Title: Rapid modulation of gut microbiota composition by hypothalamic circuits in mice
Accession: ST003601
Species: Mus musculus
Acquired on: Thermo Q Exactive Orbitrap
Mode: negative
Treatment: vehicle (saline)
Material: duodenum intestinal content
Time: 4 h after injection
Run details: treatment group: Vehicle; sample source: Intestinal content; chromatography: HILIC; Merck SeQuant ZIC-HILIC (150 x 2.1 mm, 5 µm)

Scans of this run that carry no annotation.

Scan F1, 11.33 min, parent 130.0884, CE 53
[88.0412,999]

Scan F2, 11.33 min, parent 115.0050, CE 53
[60.3160,653]
[71.0146,999]
[73.2381,777]
[80.9375,734]
[84.4198,756]
[91.9904,919]

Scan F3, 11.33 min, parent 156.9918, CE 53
[63.0011,26]
[63.0062,33]
[78.9594,999]
[110.9867,109]

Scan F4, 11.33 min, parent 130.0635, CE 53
[51.6229,157]
[57.0198,176]
[59.6959,166]
[78.6651,200]
[90.0454,999]
[91.3345,167]
[91.9900,210]
[101.8041,191]
[112.3702,191]
[113.1595,196]

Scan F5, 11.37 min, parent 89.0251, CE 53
[50.3302,14]
[55.7057,12]
[56.2464,13]
[56.7978,12]
[57.5661,16]
[71.0141,27]
[74.2225,14]
[87.0097,22]
[89.0252,999]

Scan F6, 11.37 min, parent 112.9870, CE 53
[68.9958,999]
[78.9594,63]
[79.8931,23]
[80.9637,88]

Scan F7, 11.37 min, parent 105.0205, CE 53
[53.9720,178]
[59.0139,999]
[91.9917,528]
[105.0207,575]

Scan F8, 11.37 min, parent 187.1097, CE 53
[59.0778,450]
[118.9472,545]
[122.0910,647]
[145.1003,999]
[153.0972,598]
[187.1101,834]

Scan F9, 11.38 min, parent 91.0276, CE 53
[56.7172,985]
[72.3019,999]
[79.9086,984]

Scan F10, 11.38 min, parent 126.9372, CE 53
[50.4395,276]
[66.1382,299]
[66.6422,284]
[68.8603,328]
[80.7556,350]
[82.9468,999]
[91.9926,524]
[97.6928,359]

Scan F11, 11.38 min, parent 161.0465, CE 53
[56.2440,774]
[60.9520,799]
[71.6438,776]
[76.2966,707]
[82.9677,773]
[84.2310,794]
[91.3435,908]
[129.2057,897]
[142.7170,999]
[147.5984,870]

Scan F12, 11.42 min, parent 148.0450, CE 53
[63.2958,337]
[87.0217,403]
[89.5302,342]
[91.9910,999]
[94.6298,392]
[112.9260,426]

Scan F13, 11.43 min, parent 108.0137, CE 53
[63.9625,999]
[64.9704,51]
[108.0140,29]

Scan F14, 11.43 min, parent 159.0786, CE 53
[56.9398,158]
[61.9139,140]
[87.0575,189]
[88.0414,670]
[91.9932,185]
[97.8722,165]
[114.8853,188]
[115.0895,462]
[159.0789,999]

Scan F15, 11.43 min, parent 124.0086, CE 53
[63.6560,103]
[79.9578,999]
[87.6047,111]
[124.0088,415]

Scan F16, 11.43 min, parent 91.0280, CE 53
[51.8485,962]
[55.6546,761]
[72.7392,999]
[75.1454,993]

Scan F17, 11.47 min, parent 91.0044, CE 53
[53.5937,913]
[63.0249,999]
[70.6342,994]

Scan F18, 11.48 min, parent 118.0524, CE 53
[69.9305,21]
[72.0093,559]
[74.0250,999]
[91.9882,27]
[118.0525,308]

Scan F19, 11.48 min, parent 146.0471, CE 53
[61.9885,345]
[63.9379,66]
[102.0572,239]
[103.0542,156]
[103.0605,999]
[129.0403,549]

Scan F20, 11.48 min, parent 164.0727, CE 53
[70.0767,302]
[72.0096,437]
[91.9927,344]
[147.0470,999]
[164.0736,482]

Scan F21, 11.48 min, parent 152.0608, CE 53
[60.0335,174]
[103.8968,212]
[107.0675,999]
[134.0506,534]
[152.0611,446]

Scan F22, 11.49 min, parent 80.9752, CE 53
[53.2666,943]
[57.7468,917]
[59.3445,999]

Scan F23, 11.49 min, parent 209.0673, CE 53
[61.9883,999]
[64.7177,86]
[72.8671,90]
[85.7621,90]
[91.9922,152]
[121.5099,110]
[202.5633,92]

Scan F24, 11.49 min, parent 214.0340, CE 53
[91.9902,712]
[102.0570,986]
[120.9297,368]
[146.0470,999]
[168.0295,515]

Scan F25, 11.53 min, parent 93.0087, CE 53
[67.1065,916]
[79.7751,871]
[83.9889,999]

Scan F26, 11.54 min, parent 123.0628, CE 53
[52.0163,137]
[75.0133,320]
[77.0288,999]
[91.9925,213]
[94.1158,170]
[101.9660,164]
[123.0634,382]

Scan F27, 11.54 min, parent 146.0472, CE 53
[91.9889,964]
[102.0571,999]
[104.0616,516]
[130.0414,476]

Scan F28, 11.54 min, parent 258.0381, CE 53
[78.9595,999]
[91.9922,460]
[102.0569,330]
[146.0478,398]

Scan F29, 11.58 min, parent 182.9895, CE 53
[68.9959,999]
[112.9871,227]

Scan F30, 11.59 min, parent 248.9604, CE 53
[84.9914,83]
[91.9912,119]
[112.9871,999]
